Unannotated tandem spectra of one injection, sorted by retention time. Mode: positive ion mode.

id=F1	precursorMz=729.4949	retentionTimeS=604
• 309.2772:23
• 685.4368:999
• 686.4382:563
• 687.4468:174
• 725.4957:32
• 725.8300:37
• 726.4924:31
• 727.0034:23
• 729.4938:434
//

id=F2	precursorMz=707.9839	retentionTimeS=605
• 190.9011:27
• 257.1589:35
• 271.2070:29
• 283.2619:54
• 309.2756:40
• 327.0779:24
• 383.1319:27
• 495.2637:26
• 551.3254:27
• 608.3997:31
• 663.4454:72
• 664.4422:29
• 678.4481:36
• 694.5483:27
• 704.0358:24
• 704.5021:29
• 704.8390:27
• 705.0797:35
• 705.4719:69
• 706.1479:640
• 706.4833:999
• 707.9874:320
//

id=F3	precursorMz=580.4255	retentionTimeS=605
• 135.0019:20
• 151.0765:19
• 191.9065:19
• 219.0136:23
• 295.3117:30
• 310.3040:20
• 357.2824:33
• 365.0125:39
• 371.2312:19
• 441.3604:22
• 445.9943:20
• 490.3333:21
• 523.0235:19
• 536.2206:34
• 538.9896:26
• 562.9567:43
• 571.9760:24
• 577.2729:19
• 577.3284:47
• 577.4728:21
• 578.4916:28
• 580.4251:999
//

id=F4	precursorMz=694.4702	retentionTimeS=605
• 81.0342:96
• 108.0853:75
• 166.1302:87
• 233.1730:174
• 247.1719:78
• 295.8558:80
• 299.2195:75
• 307.9584:87
• 309.2777:85
• 368.2570:78
• 487.3177:75
• 496.3149:78
• 554.3799:73
• 583.3933:146
• 667.7941:82
• 677.4513:73
• 691.0323:87
• 691.4526:208
• 691.9954:85
• 692.5192:158
• 692.6688:89
• 694.4738:999
//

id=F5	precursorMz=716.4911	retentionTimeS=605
• 175.1291:72
• 185.1157:69
• 233.0741:57
• 283.2684:172
• 309.2744:64
• 310.2785:59
• 383.1510:66
• 411.9426:57
• 439.2017:72
• 551.2825:56
• 582.3834:61
• 586.9805:56
• 663.4550:77
• 694.4688:62
• 712.4854:64
• 713.1253:56
• 713.2960:56
• 713.4250:64
• 713.8568:72
• 713.9818:59
• 714.4917:115
• 716.4841:999
//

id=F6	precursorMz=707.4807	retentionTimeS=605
• 244.1677:41
• 267.1819:60
• 283.2664:48
• 295.8642:38
• 306.2014:46
• 309.2814:82
• 311.1843:37
• 439.2075:49
• 495.2705:82
• 551.3213:51
• 607.3932:45
• 607.4260:37
• 663.4486:70
• 664.4581:71
• 703.9811:78
• 704.4879:113
• 705.1619:38
• 705.3056:67
• 705.4930:116
• 705.9231:40
• 705.9799:39
• 707.4813:999
//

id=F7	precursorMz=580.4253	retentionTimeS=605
• 91.0503:16
• 99.1120:17
• 113.1262:21
• 126.1123:29
• 129.9816:21
• 201.0498:34
• 214.0442:20
• 246.0698:15
• 285.2802:21
• 299.2401:21
• 323.0816:18
• 344.3442:20
• 375.0043:18
• 398.9320:17
• 409.8654:17
• 410.9813:24
• 517.1346:22
• 570.1193:19
• 577.4005:19
• 577.4927:17
• 578.4808:27
• 580.4217:999
//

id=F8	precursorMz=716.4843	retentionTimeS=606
• 214.1446:62
• 247.8300:56
• 266.8424:65
• 272.1936:70
• 309.2772:86
• 310.2833:98
• 322.2191:91
• 331.2047:63
• 412.2323:58
• 544.3420:60
• 605.2484:69
• 613.4264:67
• 625.4645:62
• 653.4117:79
• 685.4885:58
• 685.9719:104
• 686.4823:84
• 712.9791:67
• 713.4738:95
• 714.4903:111
• 714.9551:83
• 716.4871:999
//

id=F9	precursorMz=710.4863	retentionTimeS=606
• 251.0428:27
• 283.2663:41
• 394.2562:29
• 408.2708:30
• 495.2711:44
• 551.3241:51
• 607.3901:50
• 614.3019:29
• 650.9964:29
• 663.4612:87
• 681.4826:29
• 706.1682:33
• 706.4878:163
• 706.8219:391
• 706.9833:56
• 707.1506:205
• 707.4819:907
• 707.8141:36
• 707.9821:999
• 708.4893:421
• 708.8488:29
• 710.4897:291
//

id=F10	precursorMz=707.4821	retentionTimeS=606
• 175.1325:29
• 186.1404:21
• 203.0503:30
• 283.2628:46
• 309.2772:57
• 495.2740:41
• 551.3232:41
• 629.4698:30
• 663.4650:51
• 664.4386:23
• 670.9532:23
• 672.4623:26
• 696.4838:24
• 703.9797:38
• 704.5206:30
• 704.8384:45
• 705.0021:82
• 705.4936:113
• 705.5704:31
• 705.7023:37
• 705.8078:25
• 707.4819:999
//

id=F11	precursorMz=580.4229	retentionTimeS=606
• 117.9554:26
• 147.1032:20
• 208.1254:26
• 228.2424:26
• 237.1104:24
• 257.1426:28
• 257.9320:25
• 279.1287:21
• 297.8040:25
• 305.1353:21
• 338.2036:27
• 357.1515:25
• 358.1594:36
• 373.9690:20
• 413.2173:21
• 453.2191:29
• 539.6429:24
• 564.5438:21
• 567.1067:20
• 577.9557:36
• 578.9039:29
• 580.4247:999
//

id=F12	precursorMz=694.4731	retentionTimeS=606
• 124.0461:64
• 133.0859:64
• 157.0866:69
• 184.8884:64
• 190.8919:87
• 191.1198:61
• 217.1039:72
• 273.1887:64
• 281.8515:95
• 317.8998:77
• 325.9016:108
• 401.0643:59
• 496.3269:64
• 655.3083:64
• 663.9794:69
• 664.4567:77
• 664.9781:67
• 672.4320:67
• 686.0141:77
• 692.4895:100
• 692.5336:105
• 694.4756:999
//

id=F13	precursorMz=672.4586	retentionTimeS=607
• 133.0826:88
• 168.0678:61
• 212.0690:71
• 233.1968:64
• 261.1255:51
• 286.2670:76
• 309.2834:105
• 310.2866:71
• 353.0017:51
• 356.0762:51
• 359.2379:59
• 365.2540:51
• 489.4530:54
• 533.0297:51
• 537.0479:61
• 579.3782:54
• 668.9695:88
• 669.4731:86
• 669.9811:64
• 670.4490:95
• 670.9541:149
• 672.4636:999
//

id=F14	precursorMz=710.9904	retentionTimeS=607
• 209.1370:34
• 244.1678:29
• 248.1679:33
• 296.1887:35
• 309.2882:26
• 311.3004:29
• 451.1750:29
• 495.2747:29
• 522.0127:26
• 543.3919:29
• 607.3887:35
• 608.3908:31
• 663.4518:61
• 697.7419:29
• 707.1604:168
• 707.4815:999
• 707.9795:870
• 708.4869:289
• 708.8253:42
• 708.9816:144
• 709.1322:33
• 710.9844:222
//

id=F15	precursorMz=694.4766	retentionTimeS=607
• 117.0921:41
• 186.1234:77
• 195.1512:37
• 207.1299:37
• 215.1348:38
• 215.1696:50
• 233.1786:40
• 273.8689:38
• 309.2798:141
• 332.2473:46
• 434.2434:37
• 467.3126:52
• 492.0694:40
• 493.2672:40
• 516.4135:37
• 580.9316:38
• 664.4723:37
• 691.4702:80
• 691.5312:38
• 691.9894:97
• 692.0991:40
• 694.4750:999
//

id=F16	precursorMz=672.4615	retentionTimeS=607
• 96.0786:93
• 139.0343:89
• 160.1194:112
• 171.1232:85
• 195.1019:97
• 207.0246:135
• 211.0989:132
• 267.1549:108
• 309.2769:186
• 312.2961:105
• 335.0977:116
• 361.2278:205
• 378.9836:97
• 389.2687:85
• 449.0032:85
• 565.3729:89
• 585.8784:85
• 668.4369:124
• 668.9936:108
• 669.4496:93
• 670.4657:139
• 672.4568:999
//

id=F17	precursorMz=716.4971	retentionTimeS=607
• 215.1533:62
• 227.8180:70
• 247.8327:64
• 305.1751:96
• 309.2784:177
• 351.1965:64
• 371.1894:66
• 549.3181:77
• 581.8801:66
• 602.4374:77
• 670.3218:75
• 685.4720:98
• 686.3824:79
• 700.4797:171
• 712.4832:73
• 713.4909:265
• 713.5967:83
• 713.8315:105
• 714.0223:102
• 714.4640:113
• 714.5050:186
• 716.4886:999
//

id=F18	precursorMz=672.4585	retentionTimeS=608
• 122.9862:96
• 215.1523:100
• 309.2739:255
• 310.2059:76
• 385.0516:83
• 386.7977:114
• 406.2650:79
• 437.2823:127
• 440.9278:79
• 491.2573:79
• 497.3483:114
• 515.3425:76
• 517.3249:83
• 550.3686:76
• 623.1854:117
• 636.2825:107
• 641.0283:90
• 669.4813:107
• 670.0422:96
• 670.4014:79
• 670.4714:344
• 672.4583:999
//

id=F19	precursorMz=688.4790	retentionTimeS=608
• 115.0754:25
• 283.2582:35
• 309.2863:31
• 351.7229:21
• 581.3203:24
• 602.9273:20
• 685.4359:999
• 685.9711:409
• 686.4473:692
• 686.9738:160
• 688.4717:157
//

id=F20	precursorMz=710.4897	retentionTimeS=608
• 175.1304:31
• 217.1947:29
• 395.2541:29
• 422.2652:28
• 477.2906:22
• 495.2777:25
• 654.9403:24
• 663.4613:21
• 664.4548:44
• 706.4825:124
• 706.7441:27
• 706.8231:157
• 707.1517:81
• 707.3599:26
• 707.4812:999
• 707.8229:28
• 707.9813:810
• 708.0701:42
• 708.1707:23
• 708.4894:419
• 708.9810:202
• 710.4906:161
//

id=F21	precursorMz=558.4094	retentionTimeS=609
• 169.0519:102
• 179.1009:54
• 189.1300:89
• 206.8824:115
• 209.0726:95
• 211.0996:92
• 267.1466:67
• 281.2520:73
• 281.2906:83
• 296.1141:89
• 325.3299:92
• 352.1916:70
• 393.9811:70
• 473.2146:76
• 493.1990:80
• 508.2572:57
• 513.0472:92
• 538.3211:60
• 555.0943:70
• 556.2737:67
• 556.3196:67
• 558.4067:999
//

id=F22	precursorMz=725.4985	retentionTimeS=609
• 167.0512:66
• 215.1500:77
• 244.1667:66
• 272.1795:61
• 309.2731:63
• 483.2997:57
• 495.2592:77
• 618.4990:52
• 663.1853:57
• 663.4644:66
• 672.1770:52
• 685.4343:999
• 686.4447:293
• 687.4454:101
• 694.4756:57
• 721.4946:67
• 722.4733:120
• 722.5198:75
• 723.4866:100
• 723.6035:57
• 723.7269:67
• 725.4985:661
//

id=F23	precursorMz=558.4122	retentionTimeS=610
• 85.0928:29
• 101.0708:30
• 194.1031:30
• 203.1296:29
• 205.0784:29
• 214.0580:41
• 223.0672:29
• 241.1263:34
• 279.1577:30
• 281.2945:84
• 282.2614:29
• 283.0187:37
• 283.2600:29
• 314.7944:40
• 367.0345:34
• 470.0900:29
• 493.0193:47
• 503.3127:39
• 518.6591:44
• 539.3854:52
• 555.8641:34
• 558.4102:999
//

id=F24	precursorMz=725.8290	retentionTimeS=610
• 129.9839:69
• 149.1352:69
• 157.1020:160
• 310.2844:75
• 331.2074:69
• 383.2648:87
• 461.3318:69
• 552.3292:71
• 664.4645:110
• 674.4930:64
• 680.4362:71
• 685.4388:999
• 686.4417:758
• 687.4258:73
• 688.4477:110
• 721.7873:71
• 721.8315:62
• 722.0168:73
• 723.4962:77
• 723.5971:77
• 723.9973:116
• 725.8269:802
//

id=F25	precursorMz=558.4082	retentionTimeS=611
• 117.0886:52
• 158.9664:57
• 163.0352:55
• 177.1622:46
• 180.9874:40
• 211.0964:38
• 215.0347:63
• 217.1009:67
• 237.0377:50
• 281.2943:57
• 282.2681:34
• 287.3154:36
• 321.3024:67
• 327.1274:34
• 357.0557:48
• 393.1232:52
• 435.1537:57
• 474.0048:38
• 555.3179:34
• 556.2258:36
• 556.4761:40
• 558.4120:999
//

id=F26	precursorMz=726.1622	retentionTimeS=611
• 117.9583:106
• 151.1703:109
• 266.1743:112
• 309.2857:123
• 330.2008:123
• 380.2594:146
• 387.2103:98
• 409.2666:129
• 663.9771:98
• 664.4500:138
• 685.4376:497
• 685.9766:123
• 686.4424:522
• 703.4481:141
• 706.1378:172
• 720.9974:106
• 723.4924:109
• 723.7726:103
• 723.9949:172
• 724.2849:109
• 724.4981:149
• 726.1655:999
//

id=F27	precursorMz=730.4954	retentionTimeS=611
• 99.0815:63
• 154.0506:59
• 210.0955:61
• 265.1628:80
• 355.0121:68
• 419.2181:70
• 448.2984:72
• 465.2663:68
• 647.0141:61
• 685.4323:125
• 686.4374:337
• 698.9871:72
• 726.8272:144
• 727.0132:121
• 727.1769:112
• 727.5375:70
• 727.7710:80
• 728.2488:99
• 728.4897:121
• 728.7578:104
• 728.9729:159
• 730.5018:999
//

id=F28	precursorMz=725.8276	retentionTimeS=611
• 247.8266:34
• 309.2836:141
• 415.9430:31
• 483.3318:35
• 496.2752:31
• 534.8497:32
• 607.4014:37
• 663.9557:40
• 685.4364:311
• 686.4305:176
• 687.2739:31
• 687.4391:83
• 694.4747:52
• 703.4481:31
• 722.4888:62
• 723.1698:30
• 723.4998:107
• 723.8289:35
• 723.9826:103
• 724.1790:41
• 725.8306:999
//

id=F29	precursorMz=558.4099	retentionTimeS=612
• 173.0792:29
• 176.9697:24
• 185.1552:25
• 203.0752:34
• 229.1024:25
• 247.0170:24
• 264.1322:40
• 278.8463:26
• 281.2958:43
• 282.2762:78
• 306.2466:32
• 355.0190:42
• 392.2068:30
• 413.2097:35
• 417.3751:26
• 447.2672:25
• 463.3135:26
• 533.9415:44
• 555.2558:26
• 555.4193:33
• 556.3215:30
• 558.4103:999
//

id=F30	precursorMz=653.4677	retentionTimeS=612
• 174.1303:75
• 194.1286:118
• 233.0731:66
• 246.0923:66
• 265.2580:78
• 283.2540:91
• 313.2302:85
• 321.1408:75
• 344.1813:72
• 439.1556:69
• 522.3352:66
• 583.4042:66
• 599.4012:69
• 621.3953:66
• 647.7640:66
• 650.0300:66
• 650.4495:812
• 650.5117:66
• 650.9485:435
• 651.4454:356
• 651.9327:69
• 653.4680:999
//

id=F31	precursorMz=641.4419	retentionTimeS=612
• 155.0187:118
• 181.0833:115
• 265.2497:125
• 305.8568:100
• 309.2753:129
• 311.3337:104
• 352.2382:100
• 432.2572:104
• 438.1613:111
• 499.3523:97
• 532.3578:133
• 558.0419:97
• 558.3365:90
• 597.0099:100
• 613.0776:93
• 637.9230:165
• 638.4501:215
• 638.7614:136
• 638.9682:150
• 639.3609:154
• 639.7432:125
• 641.4387:999
//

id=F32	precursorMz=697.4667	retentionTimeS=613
• 117.0971:157
• 132.9885:82
• 169.0476:82
• 190.9170:147
• 286.9926:88
• 309.2766:144
• 434.3108:85
• 505.3195:78
• 533.2300:85
• 579.1490:82
• 634.0514:95
• 642.7762:85
• 657.4322:91
• 663.9737:111
• 673.4449:114
• 694.4847:999
• 694.9750:872
• 695.1580:140
• 695.4081:118
• 695.4803:389
• 695.7128:150
• 695.7898:98
//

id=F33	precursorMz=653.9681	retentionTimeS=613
• 80.9486:61
• 109.0971:97
• 113.0657:57
• 248.2091:61
• 250.1983:68
• 303.1780:59
• 319.1474:70
• 325.1586:55
• 361.0624:55
• 461.3064:57
• 600.4022:52
• 629.0268:53
• 631.6394:75
• 650.4430:651
• 650.9470:235
• 651.3138:77
• 651.4540:103
• 651.4866:127
• 651.7562:52
• 651.9473:74
• 652.4623:186
• 653.9739:999
//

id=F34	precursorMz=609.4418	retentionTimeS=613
• 99.0759:96
• 151.0058:80
• 190.9066:99
• 204.1514:80
• 231.0628:80
• 233.0394:74
• 244.9023:74
• 270.9627:96
• 272.9732:68
• 322.1579:80
• 352.2180:77
• 409.2027:83
• 411.1121:71
• 590.8636:71
• 597.4880:99
• 605.3077:89
• 606.3939:130
• 606.4303:179
• 606.9366:74
• 607.4070:114
• 607.8571:99
• 609.4398:999
//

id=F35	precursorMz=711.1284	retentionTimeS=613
• 175.1286:45
• 283.2464:45
• 312.3153:42
• 317.8914:50
• 406.0136:62
• 438.7786:42
• 537.3200:45
• 567.3492:54
• 578.3986:55
• 581.8957:44
• 585.7300:44
• 616.4319:55
• 654.8037:55
• 707.4818:875
• 707.9821:816
• 708.4830:999
• 708.9911:231
• 709.1407:54
• 709.5047:173
//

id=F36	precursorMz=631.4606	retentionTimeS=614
• 99.0826:95
• 101.0648:135
• 159.1396:74
• 176.0409:105
• 247.1973:74
• 282.0890:83
• 283.0332:86
• 302.1172:77
• 359.3209:74
• 397.1522:80
• 461.2092:71
• 493.0191:71
• 569.8032:98
• 574.4489:71
• 626.3549:71
• 628.4292:433
• 628.7415:114
• 628.9375:446
• 629.3245:74
• 629.4343:194
• 629.5074:80
• 631.4572:999
//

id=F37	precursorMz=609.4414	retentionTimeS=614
• 115.9651:61
• 173.0755:74
• 204.9832:72
• 217.1041:114
• 235.0754:61
• 245.0359:61
• 251.1623:58
• 256.9606:58
• 265.1309:64
• 267.1610:58
• 269.0968:61
• 277.0580:61
• 497.3806:58
• 542.9943:90
• 543.9379:66
• 566.2622:64
• 606.4407:104
• 606.5939:85
• 606.9374:149
• 607.4220:93
• 607.9199:72
• 609.4436:999
//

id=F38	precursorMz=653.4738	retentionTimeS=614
• 194.9545:103
• 272.8618:112
• 295.0841:143
• 295.1555:116
• 315.1566:103
• 342.4107:152
• 392.8906:98
• 479.4451:107
• 582.7765:107
• 613.4161:103
• 619.3811:112
• 625.7007:120
• 650.4521:999
• 650.5267:116
• 650.9503:415
• 651.3708:120
• 651.4465:187
• 651.5044:165
• 651.6631:112
• 651.8078:107
• 651.9641:152
• 653.4756:914
//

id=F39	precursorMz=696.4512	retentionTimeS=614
• 265.3248:95
• 291.2933:99
• 293.0572:103
• 309.2797:136
• 365.9589:116
• 443.3665:132
• 569.8593:145
• 571.9775:95
• 626.9943:103
• 664.5910:116
• 667.1320:190
• 680.0148:95
• 681.4802:145
• 692.8591:99
• 692.9787:450
• 693.3586:124
• 693.4703:268
• 693.9837:116
• 694.4772:999
• 694.5623:190
• 694.7944:111
• 696.4549:570
//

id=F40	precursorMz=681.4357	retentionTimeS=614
• 221.1383:444
• 222.9899:425
• 282.2784:500
• 297.1762:555
• 331.2213:425
• 332.9832:444
• 336.7299:832
• 449.0770:536
• 495.2359:444
• 607.3705:481
• 637.9575:463
• 650.3069:574
• 662.6381:555
• 663.4677:425
• 674.9787:611
• 678.1979:869
• 678.9403:481
• 679.1741:666
• 679.3203:444
• 679.4683:999
• 679.7910:666
//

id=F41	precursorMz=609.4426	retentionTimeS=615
• 90.9752:41
• 115.9668:55
• 137.0577:55
• 165.0533:48
• 189.0473:53
• 270.7120:46
• 308.1065:43
• 353.2106:48
• 364.3062:48
• 393.0710:43
• 393.2112:52
• 445.0800:46
• 561.0257:43
• 566.8106:64
• 572.4888:48
• 580.3625:43
• 606.4189:130
• 606.4922:48
• 606.9175:66
• 607.2988:59
• 607.3673:53
• 609.4465:999
//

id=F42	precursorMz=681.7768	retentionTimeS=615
• 101.0732:368
• 132.9838:368
• 165.0069:408
• 217.1063:394
• 219.0465:500
• 246.1024:355
• 282.9095:355
• 309.2816:592
• 313.1266:355
• 377.1518:355
• 408.2571:434
• 425.2193:342
• 445.3139:368
• 460.1947:421
• 481.2644:355
• 622.4397:526
• 662.7047:486
• 670.5879:526
• 679.4672:973
• 679.5463:460
• 679.5965:486
• 679.9734:999
//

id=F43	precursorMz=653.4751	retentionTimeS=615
• 81.0712:165
• 237.0759:63
• 265.1363:84
• 309.2758:66
• 338.8875:63
• 346.0022:72
• 352.2542:75
• 367.2834:60
• 376.1479:63
• 443.2470:75
• 471.9176:78
• 493.7365:87
• 516.3281:66
• 524.8428:66
• 572.4861:78
• 581.0734:102
• 650.4504:414
• 650.9470:405
• 651.4615:297
• 651.7164:96
• 651.9584:213
• 653.4684:999
//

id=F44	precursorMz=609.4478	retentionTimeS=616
• 173.1561:29
• 244.1755:28
• 311.3092:22
• 343.3209:24
• 379.2512:33
• 398.9946:25
• 404.9750:24
• 442.9214:23
• 444.9968:31
• 497.2228:21
• 520.9583:25
• 536.9996:21
• 544.3809:22
• 549.4045:23
• 572.9982:25
• 575.0321:23
• 580.9324:35
• 606.4373:72
• 606.9282:24
• 607.3961:43
• 607.4402:34
• 609.4432:999
//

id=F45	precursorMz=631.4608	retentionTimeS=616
• 123.1100:51
• 128.9839:67
• 197.0693:58
• 225.0875:48
• 247.8261:72
• 296.9554:65
• 297.1324:90
• 309.2827:65
• 321.9496:55
• 329.1588:65
• 333.1538:65
• 345.3162:55
• 485.2577:65
• 487.2113:69
• 513.2385:51
• 548.4021:58
• 576.0360:72
• 628.4371:120
• 628.9350:182
• 629.0806:60
• 629.4212:168
• 631.4577:999
//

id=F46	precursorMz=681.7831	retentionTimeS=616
• 132.9871:517
• 175.1315:482
• 181.1173:430
• 202.9771:448
• 282.2742:671
• 284.2647:413
• 347.1490:482
• 369.1890:379
• 389.2603:413
• 542.3439:413
• 551.3259:585
• 583.8929:465
• 637.9852:999
• 644.9445:482
• 658.5334:379
• 663.4539:379
• 679.4077:568
• 679.4794:413
• 679.7991:637
• 679.9495:809
• 680.1385:430
• 681.7866:981
//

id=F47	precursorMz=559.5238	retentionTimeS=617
• 165.1071:39
• 173.0819:44
• 177.0915:32
• 189.0045:35
• 197.1250:31
• 261.0686:38
• 264.9905:45
• 281.2922:98
• 282.2795:48
• 283.1544:49
• 319.2980:46
• 324.3439:34
• 359.0987:35
• 381.9437:32
• 390.9677:31
• 433.2463:35
• 503.3372:46
• 516.9872:32
• 555.0867:42
• 557.0327:34
• 557.4617:65
• 559.5192:999
//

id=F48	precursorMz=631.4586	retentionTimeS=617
• 165.0540:51
• 184.9883:61
• 217.0873:63
• 218.0903:46
• 275.1512:61
• 298.1308:63
• 300.0648:46
• 309.3285:46
• 347.1778:53
• 349.1901:75
• 394.9579:53
• 437.2659:51
• 477.3122:51
• 628.4367:51
• 628.9103:165
• 628.9682:56
• 629.1794:97
• 629.4054:102
• 629.4416:87
• 629.5026:143
• 629.9510:90
• 631.4601:999
//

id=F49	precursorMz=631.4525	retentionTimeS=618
• 135.9991:46
• 169.1936:42
• 205.8874:46
• 227.2443:61
• 230.9985:55
• 260.1261:46
• 267.1818:57
• 284.2783:48
• 295.1130:52
• 367.1386:41
• 461.0245:55
• 559.3915:52
• 586.4444:70
• 588.9775:42
• 589.2979:59
• 627.6761:54
• 628.4262:120
• 628.7609:76
• 628.9345:70
• 629.4458:124
• 629.5404:78
• 631.4556:999
//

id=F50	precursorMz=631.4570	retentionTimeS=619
• 170.0030:68
• 192.9764:76
• 194.9826:71
• 236.9959:68
• 238.9236:68
• 283.1148:68
• 301.8349:68
• 309.1543:94
• 310.3127:73
• 333.1764:71
• 376.2166:71
• 501.4575:68
• 505.3477:76
• 537.5734:73
• 628.4422:110
• 628.7585:73
• 628.9666:99
• 629.0907:89
• 629.2933:73
• 629.4455:152
• 629.9476:78
• 631.4552:999
//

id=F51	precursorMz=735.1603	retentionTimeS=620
• 156.9846:127
• 215.1357:131
• 248.1727:155
• 295.8567:159
• 321.1862:150
• 324.8724:145
• 325.2048:150
• 449.2685:202
• 553.8566:141
• 592.9058:127
• 595.7955:131
• 621.4014:155
• 650.4111:183
• 696.5930:150
• 700.4721:141
• 717.2545:164
• 725.0132:136
• 731.4742:159
• 731.9842:127
• 732.5345:455
• 733.5068:220
• 735.1621:999
//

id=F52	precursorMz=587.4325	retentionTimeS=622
• 85.0958:37
• 99.1186:45
• 113.1451:45
• 132.9935:34
• 223.0921:37
• 235.1340:39
• 237.0726:44
• 288.9954:36
• 303.1412:34
• 403.9860:58
• 417.0558:42
• 452.2487:42
• 453.9549:41
• 519.3942:73
• 525.9965:44
• 528.6639:50
• 546.9945:52
• 584.3938:36
• 585.2126:53
• 585.2846:70
• 585.3790:67
• 587.4297:999
//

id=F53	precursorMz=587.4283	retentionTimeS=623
• 173.0534:43
• 174.0863:51
• 175.0315:49
• 207.0940:45
• 223.1670:47
• 273.1735:55
• 282.2763:63
• 295.1534:59
• 308.2957:102
• 325.9084:71
• 327.2101:69
• 392.2885:45
• 450.8655:59
• 456.2162:49
• 517.2318:49
• 584.3848:61
• 584.9232:49
• 585.0662:88
• 585.4081:92
• 585.4679:67
• 585.5472:55
• 587.4329:999
//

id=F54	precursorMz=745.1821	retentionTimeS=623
• 206.1410:258
• 227.0512:233
• 228.2398:275
• 240.9110:242
• 309.1779:250
• 321.1945:266
• 325.2160:217
• 380.7520:266
• 436.2756:233
• 491.1862:225
• 555.0364:217
• 720.0399:225
• 725.8176:450
• 734.3993:425
• 741.8387:275
• 742.8087:242
• 742.8475:291
• 743.1771:233
• 743.2119:233
• 743.4218:317
• 743.5002:291
• 745.1739:999
//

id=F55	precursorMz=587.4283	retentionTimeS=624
• 80.9490:69
• 95.0934:48
• 121.0576:32
• 123.0773:41
• 137.0607:48
• 141.1596:65
• 175.1336:30
• 256.9545:31
• 258.8875:32
• 284.1586:35
• 311.1292:43
• 366.9008:30
• 547.0435:36
• 565.1323:34
• 579.2974:31
• 584.3787:76
• 584.7361:63
• 585.0603:40
• 585.2451:60
• 585.4062:85
• 585.5524:34
• 587.4319:999
//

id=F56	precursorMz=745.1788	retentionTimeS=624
• 85.1042:78
• 87.0507:72
• 137.0608:81
• 209.0751:72
• 241.0509:92
• 243.1640:107
• 247.8407:101
• 313.1991:72
• 349.0588:72
• 368.3490:132
• 371.2570:115
• 389.2408:135
• 463.3149:104
• 587.4182:95
• 589.4294:109
• 707.9843:115
• 708.4881:104
• 710.2838:101
• 742.1397:121
• 742.9926:86
• 743.5099:107
• 745.1760:999
//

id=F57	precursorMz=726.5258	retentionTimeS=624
• 108.0849:133
• 256.0721:159
• 267.1743:142
• 273.1921:185
• 285.0583:151
• 302.1900:155
• 396.2382:138
• 495.2770:142
• 583.9106:164
• 676.1159:159
• 685.4363:999
• 686.4441:254
• 687.4468:151
• 688.7902:133
• 716.0278:142
• 718.7810:133
• 722.9960:185
• 723.3759:133
• 723.4868:323
• 723.8440:146
• 724.0042:146
• 724.5096:301
//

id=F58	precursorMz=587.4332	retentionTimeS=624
• 81.0327:30
• 84.0981:27
• 115.9613:25
• 217.1059:43
• 241.2634:38
• 248.0476:27
• 251.0088:31
• 251.0431:29
• 270.9718:28
• 275.1619:41
• 280.9381:29
• 319.0664:26
• 328.8694:28
• 329.0761:27
• 421.2480:29
• 437.2183:29
• 584.3895:27
• 585.0901:29
• 585.2648:39
• 585.3022:27
• 585.4299:39
• 587.4329:999
//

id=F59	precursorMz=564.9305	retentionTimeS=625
• 165.0195:157
• 191.0344:126
• 221.1120:126
• 263.9487:120
• 281.2916:382
• 282.2778:764
• 305.1310:136
• 305.1609:120
• 307.3199:120
• 327.3331:131
• 399.2132:131
• 401.2014:167
• 485.9854:126
• 501.0426:167
• 523.0424:178
• 546.9094:141
• 557.7200:131
• 561.5186:575
• 562.5670:999
• 563.3518:199
• 563.3963:178
• 564.9353:732
//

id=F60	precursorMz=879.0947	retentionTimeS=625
• 217.1288:160
• 261.0718:173
• 307.1530:211
• 423.0999:160
• 471.1069:288
• 676.9791:198
• 685.4571:179
• 757.5203:269
• 761.4921:160
• 802.5703:179
• 835.0446:166
• 841.5457:179
• 875.3849:186
• 875.5552:173
• 875.8812:173
• 876.1171:314
• 876.2687:192
• 876.5981:295
• 877.2451:179
• 877.5319:186
• 877.5939:224
• 879.0880:999
//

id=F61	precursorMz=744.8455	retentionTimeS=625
• 99.0855:45
• 135.0075:55
• 217.1070:38
• 241.2515:56
• 313.1991:47
• 359.1931:48
• 385.2391:41
• 454.9813:43
• 525.3500:50
• 595.3037:42
• 613.3810:41
• 700.4599:38
• 705.0680:38
• 730.5436:42
• 732.0060:42
• 741.8513:68
• 742.3874:68
• 742.5424:61
• 742.7363:48
• 743.1693:43
• 743.2208:41
• 744.8414:999
//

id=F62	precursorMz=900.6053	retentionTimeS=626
• 99.0814:91
• 217.1123:110
• 231.0539:97
• 283.2647:110
• 483.0663:78
• 697.4749:94
• 699.4788:107
• 740.2256:74
• 759.5013:107
• 760.5295:94
• 787.0628:100
• 827.6461:91
• 841.9135:139
• 869.3701:84
• 871.2542:113
• 896.5964:100
• 896.9952:107
• 897.5847:142
• 897.6565:103
• 898.1362:142
• 898.6023:175
• 900.6064:999
//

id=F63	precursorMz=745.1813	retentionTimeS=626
• 177.1180:53
• 193.1991:53
• 194.1210:58
• 264.1761:56
• 267.1827:77
• 273.1830:51
• 303.1507:53
• 305.8655:63
• 383.2578:69
• 388.2767:53
• 428.1070:62
• 582.3542:51
• 618.4313:60
• 635.4207:62
• 712.0782:65
• 738.4885:102
• 740.8534:60
• 741.4646:58
• 742.5017:55
• 743.1718:160
• 743.5108:178
• 745.1782:999
//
